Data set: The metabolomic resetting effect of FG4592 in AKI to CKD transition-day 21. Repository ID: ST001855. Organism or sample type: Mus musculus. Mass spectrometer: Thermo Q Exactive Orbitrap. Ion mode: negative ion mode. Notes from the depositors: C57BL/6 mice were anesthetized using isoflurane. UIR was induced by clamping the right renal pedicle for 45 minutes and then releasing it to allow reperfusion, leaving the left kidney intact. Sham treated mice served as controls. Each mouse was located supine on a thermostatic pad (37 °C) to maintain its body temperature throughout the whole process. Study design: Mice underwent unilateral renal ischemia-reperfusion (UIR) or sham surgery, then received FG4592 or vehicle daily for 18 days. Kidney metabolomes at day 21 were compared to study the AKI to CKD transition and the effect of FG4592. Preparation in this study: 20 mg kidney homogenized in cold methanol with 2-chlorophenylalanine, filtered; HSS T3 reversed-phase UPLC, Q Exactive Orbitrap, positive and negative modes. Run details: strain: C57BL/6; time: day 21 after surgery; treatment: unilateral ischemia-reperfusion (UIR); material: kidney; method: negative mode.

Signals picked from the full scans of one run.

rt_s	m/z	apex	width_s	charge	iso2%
423	236.949	4.3e4	3	-	-
423	359.172	3.7e4	6	-	-
423	269.961	2.9e4	5	-	-
424	210.994	5.9e4	5	-	-
424	446.995	5.8e4	3	-	-
424	279.990	5.6e4	5	-	-
424	172.946	4.0e4	123	-	-
424	488.884	3.5e4	2	-	-
424	267.045	3.3e4	5	-	-
424	271.156	3.2e4	17	-	-
424	418.901	2.8e4	3	-	-
424	274.924	2.2e5	3	-	-
424	272.927	1.7e5	3	-	-
424	228.124	1.6e5	5	1	-
424	416.193	1.5e5	3	1	-
424	119.034	1.3e5	511	-	-
424	484.890	1.1e5	2	1	77
424	276.921	9.2e4	3	-	-
424	455.070	9.2e4	6	-	-
424	482.893	6.0e4	3	-	-
424	301.943	5.4e4	3	-	-
424	299.946	5.0e4	3	-	-
424	238.946	4.9e4	3	-	-
424	275.104	4.6e4	3	-	-
424	319.872	3.9e4	3	-	-
424	483.893	3.6e4	2	-	-
424	321.869	3.3e4	3	-	-
425	294.110	3.3e4	4	-	-
425	490.133	2.7e4	3	-	-
425	137.023	2.8e5	16	-	-
425	117.018	2.5e5	9	-	-
426	87.007	4.1e5	6	-	-
427	303.139	3.8e4	4	-	-
428	293.079	3.7e5	4	1	-
428	313.100	2.1e5	6	1	43
428	340.119	1.9e5	6	1	-
428	277.123	1.2e5	6	1	-
428	266.115	6.1e4	3	-	-
428	215.002	3.6e5	5	1	-
428	261.125	3.8e4	12	-	-
428	305.147	3.5e4	4	-	-
429	372.070	2.9e4	3	-	-
430	219.123	1.1e5	6	-	-
430	109.003	3.1e5	11	-	-
430	326.089	4.9e4	3	-	-
431	215.082	5.5e4	3	-	-
431	273.892	8.8e4	35	-	-
431	215.128	6.6e4	27	-	-
431	181.991	4.1e4	4	-	-
432	189.112	6.8e4	7	-	-
432	87.007	4.1e5	28	-	-
432	366.976	3.2e4	4	-	-
433	227.082	3.6e4	3	-	-
433	368.973	3.3e4	4	-	-
433	332.162	1.3e5	3	1	-
433	430.209	9.8e4	3	1	-
433	280.123	4.9e4	3	-	-
434	206.082	4.5e5	5	1	-
434	109.003	3.2e5	2	-	-
435	184.097	1.1e5	5	-	-
435	168.835	5.3e4	23	-	-
435	339.969	3.5e4	4	-	-
435	161.071	2.6e4	3	-	-
435	242.140	1.1e5	8	-	-
436	222.080	8.1e4	4	-	-
436	152.028	2.7e4	34	-	-
437	134.060	1.4e5	5	-	-
437	259.098	6.4e4	5	-	-
437	245.013	3.6e4	5	-	-
437	190.050	3.3e4	5	-	-
438	137.023	2.7e5	7	-	-
439	153.018	3.0e5	5	1	-
439	293.079	1.1e5	3	1	-
439	263.068	6.9e4	3	-	-
439	213.040	2.9e4	8	-	-
440	347.135	3.0e4	5	-	-
440	242.013	4.5e4	4	-	-
440	196.097	2.8e4	3	-	-
440	171.055	3.9e4	5	-	-
441	273.128	1.7e5	3	1	-
441	210.077	4.7e4	7	-	-
441	143.070	5.2e4	30	-	-
441	227.082	3.8e4	3	-	-
441	307.994	2.6e4	14	-	-
442	391.126	6.0e4	3	-	-
442	381.097	3.7e4	3	-	-
442	408.115	2.7e4	3	-	-
442	359.079	2.2e5	3	1	-
442	416.193	5.1e4	4	-	-
443	332.060	5.4e5	3	1	31
443	151.025	3.0e5	4	-	-
443	178.050	2.8e5	6	-	-
443	296.083	1.7e5	3	1	-
443	134.060	1.3e5	5	-	-
443	379.006	7.4e4	3	-	-
443	422.996	6.0e4	3	-	-
443	163.024	4.6e4	96	-	-
443	291.182	4.2e4	8	-	-
443	396.008	4.1e4	3	-	-
443	280.975	3.8e4	16	-	-
444	261.044	8.1e4	8	1	-
444	244.998	4.1e4	20	-	-
444	109.003	3.9e5	9	-	-
444	291.004	3.4e4	14	-	-
444	164.071	5.1e5	26	-	-
445	213.963	8.1e4	6	-	-
445	186.113	1.5e5	6	1	-
445	183.102	2.9e4	16	-	-
446	146.965	8.6e4	24	-	-
446	235.953	6.8e4	34	-	-
446	243.077	1.6e5	5	1	-
446	212.002	3.1e4	7	-	-
447	149.993	3.7e5	27	-	-
447	151.025	3.0e5	4	-	-
448	133.024	5.6e5	2	-	-
448	266.140	4.3e4	5	-	-
448	273.922	3.0e4	3	-	-
449	250.940	4.3e5	4	-	-
449	252.937	4.1e5	4	-	-
449	271.925	2.9e5	4	-	-
449	246.902	2.5e5	4	-	-
449	199.996	2.5e5	4	-	-
449	254.934	1.3e5	4	-	-
449	95.000	6.2e4	4	-	-
449	153.867	5.4e4	6	-	-
450	410.009	2.2e5	4	1	108
450	387.203	9.9e4	4	1	-
450	272.055	8.0e4	5	-	-
450	414.003	5.5e4	4	-	-
450	82.953	3.3e4	7	-	-
450	155.865	3.0e4	16	-	-
450	160.076	3.6e5	5	1	-
450	303.992	1.5e5	5	1	-
450	234.077	8.0e4	9	-	-
450	218.049	4.7e4	4	-	-
450	236.060	4.2e4	4	-	-
450	256.065	4.1e4	4	-	-
450	262.026	3.2e4	4	-	-
450	247.155	3.1e4	10	-	-
450	240.043	2.8e4	6	-	-
451	149.993	4.9e5	4	-	-
451	190.087	3.1e4	11	-	-
452	116.034	2.3e5	110	-	-
452	129.037	1.5e5	77	-	-
452	185.962	8.7e4	183	-	-
452	338.908	4.9e4	3	-	-
452	236.931	4.4e4	4	-	-
452	340.905	4.4e4	3	-	-
452	240.124	4.4e4	5	-	-
452	416.886	3.8e4	3	-	-
452	245.093	1.1e5	4	-	-
452	272.908	6.5e4	4	-	-
452	270.911	4.4e4	3	-	-
452	456.284	3.8e4	4	-	-
452	274.905	3.0e4	2	-	-
452	418.882	2.9e4	3	-	-
452	142.068	2.9e4	4	-	-
453	234.934	6.2e4	3	-	-
453	149.993	5.5e5	2	-	-
453	143.914	3.3e5	96	-	-
454	164.071	5.6e5	6	-	-
454	151.025	3.4e5	8	-	-
454	131.034	2.4e5	58	-	-
454	213.879	6.6e4	83	-	-
454	170.832	6.5e4	37	-	-
454	168.835	4.3e4	37	-	-
454	172.829	3.7e4	27	-	-
455	411.109	5.3e5	3	1	31
455	438.128	3.6e5	3	1	-
455	375.132	3.4e5	3	1	-
455	255.089	3.4e5	3	1	-
455	493.068	4.0e4	3	-	-
455	118.050	2.5e5	22	-	-
455	159.102	9.6e4	23	-	-
455	225.113	4.7e4	70	-	-
455	215.876	2.9e4	30	-	-
455	218.997	2.6e4	5	-	-
456	177.902	4.8e4	102	-	-
458	118.050	2.1e5	5	-	-
459	172.040	3.8e5	3	-	-
460	203.001	3.7e5	5	1	4
460	216.124	2.6e5	4	1	-
460	293.017	9.3e4	4	-	-
460	256.976	5.5e4	5	-	-
460	256.156	4.6e4	4	-	-
460	245.140	4.5e4	7	-	-
461	288.182	3.7e4	10	-	-
461	315.099	2.6e4	5	-	-
462	448.184	3.5e4	3	-	-
462	150.041	2.6e4	7	-	-
462	431.193	3.2e4	2	-	-
463	118.050	2.5e5	42	-	-
463	242.140	3.4e4	7	-	-
463	214.145	4.3e4	11	-	-
463	374.222	9.3e4	3	1	38
463	328.083	3.1e4	3	-	-
464	401.241	1.2e5	3	1	-
464	390.160	6.1e4	14	-	-
464	198.113	5.6e4	10	-	-
464	245.835	4.3e4	4	-	-
